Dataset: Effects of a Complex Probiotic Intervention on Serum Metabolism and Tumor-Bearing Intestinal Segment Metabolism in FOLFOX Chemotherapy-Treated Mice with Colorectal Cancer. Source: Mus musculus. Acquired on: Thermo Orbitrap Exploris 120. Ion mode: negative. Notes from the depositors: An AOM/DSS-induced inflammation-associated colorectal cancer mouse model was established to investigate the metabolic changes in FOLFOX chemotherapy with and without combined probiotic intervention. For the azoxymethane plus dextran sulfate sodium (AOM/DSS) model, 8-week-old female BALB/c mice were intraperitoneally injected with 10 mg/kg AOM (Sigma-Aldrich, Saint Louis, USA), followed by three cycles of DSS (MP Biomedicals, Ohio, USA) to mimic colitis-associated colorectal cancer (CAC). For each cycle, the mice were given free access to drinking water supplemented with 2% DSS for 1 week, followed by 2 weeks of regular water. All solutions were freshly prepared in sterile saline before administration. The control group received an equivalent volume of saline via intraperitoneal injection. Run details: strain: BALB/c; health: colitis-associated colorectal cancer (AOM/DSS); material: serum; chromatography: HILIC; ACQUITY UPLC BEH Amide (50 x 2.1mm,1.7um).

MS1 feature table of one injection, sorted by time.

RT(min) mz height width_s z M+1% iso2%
3.74 142.998 2.8e4 5 - - -
3.74 754.137 2.8e4 3 - - -
3.74 266.089 2.7e4 20 - - -
3.74 672.133 2.5e4 3 - - -
3.74 240.041 2.3e4 10 - - -
3.75 313.112 1.7e6 3 1 11 -
3.75 89.024 1.2e6 3 1 3 -
3.75 171.006 9.6e5 3 - - -
3.75 318.095 8.1e5 3 - - -
3.75 573.218 7.9e5 3 - - -
3.75 284.098 7.7e5 3 - - -
3.75 256.095 6.6e5 3 1 6 -
3.75 402.163 5.9e5 3 1 15 -
3.75 73.029 5.1e5 3 - - -
3.75 131.046 5.0e5 3 - - -
3.75 101.024 4.7e5 3 1 15 -
3.75 127.051 4.6e5 3 - - -
3.75 428.108 4.4e5 3 - - -
3.75 286.101 3.6e5 3 1 12 -
3.75 319.089 3.6e5 3 - - -
3.75 253.008 3.5e5 3 - - -
3.75 182.022 3.0e5 3 - - -
3.75 203.028 3.0e5 14 - - -
3.75 398.119 2.8e5 3 1 16 -
3.75 197.021 2.8e5 3 - - -
3.75 99.008 2.7e5 3 - - -
3.75 103.003 2.5e5 4 - - -
3.75 135.029 2.4e5 4 - - -
3.75 164.038 2.4e5 3 - - -
3.75 74.024 2.2e5 3 - - -
3.75 195.050 2.1e5 4 - - -
3.75 167.043 2.1e5 7 - - -
3.75 103.040 2.1e5 3 - - -
3.75 128.035 2.0e5 4 - - -
3.75 77.054 1.9e5 2 - - -
3.75 480.121 1.6e5 3 1 17 -
3.75 154.062 1.5e5 3 - - -
3.75 399.004 1.5e5 3 - - -
3.75 303.061 1.3e5 3 - - -
3.75 88.040 1.3e5 3 - - -
3.75 192.988 1.3e5 3 - - -
3.75 112.051 1.2e5 4 - - -
3.75 146.059 1.2e5 3 - - -
3.75 344.101 1.1e5 3 - - -
3.75 113.024 1.1e5 4 - - -
3.75 274.990 1.1e5 3 - - -
3.75 245.075 1.1e5 3 - - -
3.75 133.014 1.0e5 4 - - -
3.75 165.040 1.0e5 4 - - -
3.75 124.040 9.6e4 5 - - -
3.75 112.985 9.5e4 3 - - -
3.75 304.235 8.7e4 6 - - -
3.75 94.980 8.6e4 3 - - -
3.75 339.056 8.5e4 3 - - -
3.75 257.042 8.3e4 3 - - -
3.75 162.048 7.9e4 5 - - -
3.75 484.166 7.8e4 3 - - -
3.75 173.092 7.6e4 3 - - -
3.75 317.001 7.3e4 3 - - -
3.75 168.077 7.1e4 3 - - -
3.75 236.104 7.0e4 4 - - -
3.75 191.019 6.8e4 5 - - -
3.75 129.019 6.7e4 4 - - -
3.75 311.108 6.5e4 3 - - -
3.75 87.008 6.5e4 3 - - -
3.75 487.176 5.8e4 4 - - -
3.75 375.152 5.8e4 3 - - -
3.75 356.993 5.7e4 3 - - -
3.75 221.154 5.7e4 5 - - -
3.75 109.040 5.6e4 3 - - -
3.75 163.024 5.6e4 4 - - -
3.75 102.056 5.6e4 4 - - -
3.75 113.035 5.6e4 3 - - -
3.75 332.088 5.6e4 3 - - -
3.75 90.009 5.5e4 3 - - -
3.75 338.098 5.5e4 3 - - -
3.75 506.149 5.3e4 3 - - -
3.75 203.103 5.3e4 3 - - -
3.75 420.102 5.2e4 4 - - -
3.75 75.008 5.2e4 3 - - -
3.75 586.085 5.0e4 3 - - -
3.75 279.024 5.0e4 3 - - -
3.75 71.014 4.9e4 3 - - -
3.75 253.055 4.7e4 4 - - -
3.75 111.020 4.6e4 4 - - -
3.75 241.043 4.5e4 3 - - -
3.75 234.998 4.5e4 3 - - -
3.75 588.150 4.1e4 3 - - -
3.75 149.046 4.0e4 6 - - -
3.75 207.003 3.8e4 3 - - -
3.75 200.032 3.8e4 4 - - -
3.75 116.035 3.6e4 3 - - -
3.75 403.049 3.5e4 3 - - -
3.75 218.139 3.5e4 3 - - -
3.75 413.104 3.2e4 3 - - -
3.75 105.019 3.1e4 3 - - -
3.75 85.029 3.0e4 4 - - -
3.75 160.061 2.9e4 6 - - -
3.75 112.040 2.9e4 4 - - -
3.75 177.040 2.9e4 3 - - -
3.75 114.019 2.8e4 3 - - -
3.75 256.980 2.8e4 3 - - -
3.75 199.133 2.5e4 5 - - -
3.75 110.024 2.5e4 5 - - -
3.75 331.125 2.2e4 6 - - -
3.75 257.938 2.1e4 6 - - -
3.75 238.092 2.1e4 6 - - -
3.76 272.085 7.6e5 3 1 10 -
3.76 302.100 7.0e5 3 1 9 -
3.76 193.035 5.7e5 3 1 8 -
3.76 210.053 5.1e5 3 - - -
3.76 228.063 3.4e5 3 - - -
3.76 227.064 2.8e5 9 - - -
3.76 187.108 2.8e5 3 - - -
3.76 131.035 2.7e5 3 - - -
3.76 299.096 2.1e5 3 - - -
3.76 200.056 1.4e5 3 - - -
3.76 120.038 9.0e4 3 - - -
3.76 231.059 8.7e4 3 - - -
3.76 206.021 6.7e4 3 - - -
3.76 295.227 6.6e4 6 - - -
3.76 388.148 5.8e4 3 - - -
3.76 319.026 5.7e4 6 - - -
3.76 481.007 5.6e4 3 - - -
3.76 224.068 5.6e4 3 - - -
3.76 283.255 4.9e4 20 - - -
3.76 504.083 4.7e4 4 - - -
3.76 186.038 4.0e4 8 - - -
3.76 174.992 3.7e4 23 - - -
3.76 648.173 3.6e4 3 - - -
3.76 220.007 3.3e4 10 - - -
3.76 191.055 3.1e4 6 - - -
3.76 259.090 2.9e4 5 - - -
3.76 204.077 2.8e4 5 - - -
3.76 149.944 2.8e4 6 - - -
3.76 139.001 2.8e4 4 - - -
3.76 231.035 2.7e4 6 - - -
3.76 328.235 2.7e4 19 - - -
3.76 292.015 2.6e4 7 - - -
3.76 222.069 2.5e4 4 - - -
3.76 750.092 2.5e4 3 - - -
3.76 338.983 2.4e4 3 - - -
3.76 270.251 2.2e4 5 - - -
3.76 214.832 2.1e4 8 - - -
3.77 189.012 5.2e5 6 - - -
3.77 188.056 4.5e5 3 - - -
3.77 216.023 2.1e5 10 - - -
3.77 201.996 1.7e5 4 - - -
3.77 278.012 5.5e4 4 - - -
3.77 258.070 5.0e4 4 - - -
3.77 257.238 4.7e4 22 - - -
3.77 196.994 4.1e4 33 - - -
3.77 239.039 3.5e4 6 - - -
3.77 246.012 3.2e4 6 - - -
3.77 378.152 2.2e4 6 - - -
3.78 330.031 3.7e4 26 - - -
3.78 369.081 3.3e4 3 - - -
3.78 146.957 3.1e4 2 - - -
3.78 477.118 2.5e4 3 - - -
3.78 555.077 2.2e4 5 - - -
3.78 213.049 2.1e4 19 - - -
3.80 142.051 9.8e4 3 - - -
3.80 425.122 5.8e4 28 - - -
3.80 450.979 2.5e4 6 - - -
3.80 469.029 2.4e4 7 - - -
3.80 661.040 2.1e4 5 - - -
3.81 214.048 4.5e5 3 - - -
3.81 410.986 5.7e4 21 - - -
3.81 299.025 3.0e4 2 - - -
3.82 174.040 5.4e5 2 - - -
3.82 104.035 1.8e5 12 - - -
3.84 404.104 1.4e5 5 1 15 -
3.84 118.051 1.2e5 9 - - -
3.84 401.129 4.6e4 3 - - -
3.84 342.139 4.4e4 6 - - -
3.84 360.076 2.5e4 8 - - -
3.84 502.101 2.4e4 13 - - -
3.84 338.094 2.2e4 11 - - -
3.84 524.082 2.1e4 4 - - -
3.85 256.091 7.6e4 8 - - -
3.85 196.070 2.6e4 10 - - -
3.85 278.073 2.4e4 10 - - -
3.85 442.079 2.1e4 7 - - -
3.86 174.088 4.3e5 7 1 8 -
3.86 131.082 1.3e5 8 1 6 -
3.88 152.059 6.1e5 3 - - -
3.88 146.045 5.7e5 4 1 6 -
3.88 259.065 1.7e5 7 1 7 -
3.88 237.037 1.1e5 4 - - -
3.88 231.023 9.7e4 4 - - -
3.88 237.083 7.1e4 7 - - -
3.88 256.044 4.5e4 5 - - -
3.88 250.030 3.8e4 6 - - -
3.88 173.056 3.3e4 5 - - -
3.88 365.058 3.2e4 3 - - -
3.88 168.027 3.1e4 3 - - -
3.88 332.033 2.5e4 6 - - -
3.88 343.076 2.4e4 3 - - -
3.88 359.043 2.2e4 3 - - -
3.88 371.119 2.1e4 3 - - -
3.89 416.178 5.3e4 3 - - -
3.89 307.114 3.2e4 5 - - -
3.89 338.047 2.4e4 4 - - -
3.95 226.048 2.0e5 3 - - -
3.95 426.960 3.4e4 20 - - -
3.96 321.062 2.8e4 6 - - -
3.96 590.966 2.6e4 12 - - -
3.97 217.082 2.5e4 5 - - -
3.99 167.931 3.1e4 20 - - -
4.00 239.114 1.6e5 4 - - -
4.00 324.092 4.3e4 4 - - -
4.00 146.959 3.2e4 15 - - -
4.00 381.008 2.5e4 20 - - -
4.00 321.117 2.2e4 3 - - -
4.01 386.032 4.7e4 3 - - -
4.03 508.963 3.0e4 13 - - -
4.03 173.957 2.3e4 20 - - -
4.04 146.960 3.2e4 4 - - -
4.04 320.047 2.1e4 20 - - -
4.06 225.099 1.3e5 4 - - -
4.06 147.963 3.4e4 20 - - -
4.06 442.992 2.3e4 13 - - -
4.06 463.011 2.2e4 17 - - -
4.07 232.978 3.3e4 29 - - -
4.08 203.067 2.7e4 7 - - -
4.08 348.042 2.1e4 20 - - -
4.10 133.014 7.9e5 5 - - -
4.10 88.988 7.5e4 3 - - -
4.11 94.980 9.7e4 3 - - -
4.11 125.900 4.9e4 14 - - -
4.11 143.071 2.6e4 12 - - -
4.12 195.926 1.5e6 3 - - -
4.12 89.024 1.4e6 5 1 4 -
4.12 336.857 1.2e6 4 - - -
4.12 176.916 1.1e6 2 - - -
4.12 254.893 9.7e5 2 - - -
4.12 97.959 6.0e5 2 - - -
4.12 98.964 5.8e5 3 - - -
4.12 314.875 3.9e5 2 - - -
4.12 292.894 3.3e5 3 - - -
4.12 179.882 3.0e5 3 - - -
4.12 352.831 3.0e5 4 - - -
4.12 118.941 2.7e5 4 - - -
4.12 79.957 2.6e5 2 - - -
4.12 158.993 2.5e5 6 - - -
4.12 232.882 2.5e5 4 - - -
4.12 218.904 1.9e5 4 - - -
4.12 116.071 1.7e5 11 - - -
4.12 474.777 1.3e5 3 - - -
4.12 112.051 1.2e5 5 - - -
4.12 123.902 1.2e5 5 - - -
4.12 312.880 1.2e5 3 - - -
4.12 488.754 9.8e4 3 - - -
4.12 178.962 8.8e4 5 - - -
4.12 156.926 8.3e4 3 - - -
4.12 112.985 7.5e4 8 - - -
4.12 102.056 6.9e4 6 - - -
4.12 90.009 6.3e4 5 - - -
4.12 75.008 5.9e4 6 - - -
4.12 234.879 5.3e4 2 - - -
4.12 87.008 4.7e4 8 - - -
4.12 125.024 4.4e4 9 - - -
4.12 112.040 3.1e4 5 - - -
4.12 207.050 2.9e4 6 - - -
4.12 329.247 2.7e4 8 - - -
4.12 164.071 2.5e4 12 - - -
4.12 134.047 2.5e4 9 - - -
4.12 143.107 2.4e4 5 - - -
4.12 197.118 2.2e4 10 - - -
4.14 141.016 1.6e6 25 - - -
4.14 259.838 8.4e5 3 - - -
4.14 73.029 2.4e5 5 - - -
4.14 176.933 2.3e5 3 - - -
4.14 314.859 2.3e5 5 - - -
4.14 88.040 1.1e5 5 - - -
4.14 131.034 8.3e4 9 - - -
4.14 113.024 8.3e4 6 - - -
4.14 114.056 8.2e4 6 - - -
4.14 121.029 7.3e4 16 - - -
4.14 143.034 6.9e4 12 - - -
4.14 305.248 6.0e4 13 - - -
4.14 71.014 5.4e4 5 - - -
4.14 147.946 5.1e4 8 - - -
4.14 256.960 4.5e4 4 - - -
4.14 119.035 4.1e4 12 - - -
4.14 129.055 3.4e4 5 - - -
4.14 101.060 2.7e4 7 - - -
4.14 223.027 2.7e4 7 - - -
4.14 162.982 2.5e4 9 - - -
4.14 307.263 2.4e4 7 - - -
4.14 110.024 2.4e4 15 - - -
4.14 149.944 2.4e4 11 - - -
4.14 117.055 2.2e4 11 - - -
4.15 196.885 4.2e5 3 - - -
4.15 303.232 3.4e5 21 - - -
4.15 175.936 2.1e5 4 - - -
4.15 130.087 1.6e5 14 - - -
4.15 358.839 1.3e5 5 - - -
4.15 478.788 1.1e5 5 - - -
4.15 251.866 8.8e4 3 - - -
4.15 374.814 8.6e4 4 - - -
4.15 494.762 8.3e4 5 - - -
4.15 272.918 7.7e4 4 - - -
4.15 171.910 6.9e4 9 - - -
4.15 122.024 3.9e4 8 - - -
4.15 228.910 3.8e4 3 - - -
4.15 115.040 3.6e4 7 - - -
4.15 218.943 3.6e4 5 - - -
4.15 286.971 2.9e4 5 - - -
4.15 500.772 2.8e4 5 - - -
4.15 396.796 2.7e4 5 - - -
4.15 202.026 2.4e4 11 - - -
4.16 269.942 6.6e5 4 - - -
4.16 348.915 6.2e5 4 1 16 -
4.16 101.024 5.6e5 6 - - -
4.16 254.910 5.0e5 2 - - -
4.16 253.913 5.0e5 2 1 14 -
4.16 330.891 4.8e5 3 1 16 -
4.16 312.854 4.6e5 5 - - -
4.16 270.925 3.9e5 4 - - -
4.16 312.985 3.1e5 5 1 12 -
4.16 310.853 3.0e5 5 - - -
4.16 309.855 2.9e5 5 - - -
4.16 271.938 2.9e5 5 1 13 -
4.16 306.856 2.7e5 5 - - -
4.16 274.103 2.6e5 5 - - -
4.16 135.029 2.3e5 3 - - -
4.16 348.902 2.1e5 4 - - -
4.16 177.003 1.9e5 4 - - -
4.16 240.870 1.8e5 5 - - -
4.16 347.919 1.7e5 3 - - -
4.16 311.855 1.7e5 5 - - -
4.16 308.854 1.7e5 5 - - -
4.16 392.922 1.5e5 3 - - -
4.16 220.939 1.5e5 4 - - -
4.16 237.870 1.5e5 5 - - -
4.16 234.871 1.4e5 2 - - -
4.16 207.014 1.4e5 3 - - -
4.16 238.869 1.4e5 5 - - -
4.16 260.872 1.4e5 6 - - -
4.16 408.868 1.3e5 2 - - -
4.16 272.935 1.3e5 5 - - -
4.16 200.944 1.0e5 9 - - -
4.16 294.992 1.0e5 3 - - -
4.16 314.946 9.9e4 5 - - -
4.16 276.846 9.8e4 4 - - -
4.16 238.890 9.5e4 5 - - -
4.16 283.067 8.5e4 5 - - -
4.16 242.872 7.9e4 5 - - -
4.16 116.982 7.6e4 5 - - -
4.16 239.871 7.5e4 3 - - -
4.16 236.870 6.5e4 3 - - -
4.16 181.937 6.3e4 3 - - -
4.16 426.878 6.3e4 4 - - -
4.16 372.071 5.2e4 3 - - -
4.16 138.970 5.1e4 5 - - -
4.16 342.875 4.3e4 4 - - -
4.16 380.821 4.1e4 6 - - -
4.16 418.777 3.7e4 3 - - -
4.16 402.803 3.0e4 3 - - -
4.16 148.954 2.7e4 5 - - -
4.16 200.950 2.4e4 3 - - -
4.17 287.952 1.6e6 3 - - -
4.17 133.014 1.5e6 4 1 5 1
4.17 366.926 1.3e6 3 1 17 8
4.17 210.972 7.9e5 37 - - -
4.17 272.882 7.0e5 3 - - -
4.17 330.995 6.9e5 3 - - -
4.17 289.948 6.9e5 4 1 14 -
4.17 282.974 3.6e5 5 - - -
4.17 290.945 3.5e5 4 - - -
4.17 198.953 3.3e5 3 - - -
4.17 365.929 3.3e5 3 - - -
4.17 314.964 2.2e5 3 - - -
4.17 209.975 1.9e5 37 - - -
4.17 372.970 1.8e5 3 - - -
4.17 273.882 1.8e5 2 - - -
4.17 329.999 1.8e5 4 - - -
4.17 444.903 1.7e5 3 1 27 -
4.17 408.973 1.6e5 3 1 21 -
4.17 115.003 1.4e5 13 - - -
4.17 235.008 1.3e5 5 - - -
4.17 388.831 1.1e5 2 - - -
4.17 236.987 1.1e5 4 - - -
4.17 192.961 1.0e5 4 - - -
4.17 197.957 9.7e4 3 - - -
4.17 384.833 9.2e4 3 - - -
4.17 116.928 8.6e4 12 - - -
4.17 281.978 8.0e4 4 - - -
4.17 350.858 7.9e4 2 - - -
4.17 311.989 6.8e4 3 - - -
4.17 82.954 6.1e4 5 - - -
4.17 390.962 5.9e4 3 - - -
4.17 216.964 5.2e4 3 - - -
4.17 313.968 5.0e4 2 - - -
4.17 166.014 4.5e4 5 - - -
4.17 407.976 4.3e4 2 - - -
4.17 153.991 4.1e4 3 - - -
4.17 351.073 3.8e4 3 - - -
4.17 234.011 3.3e4 3 - - -
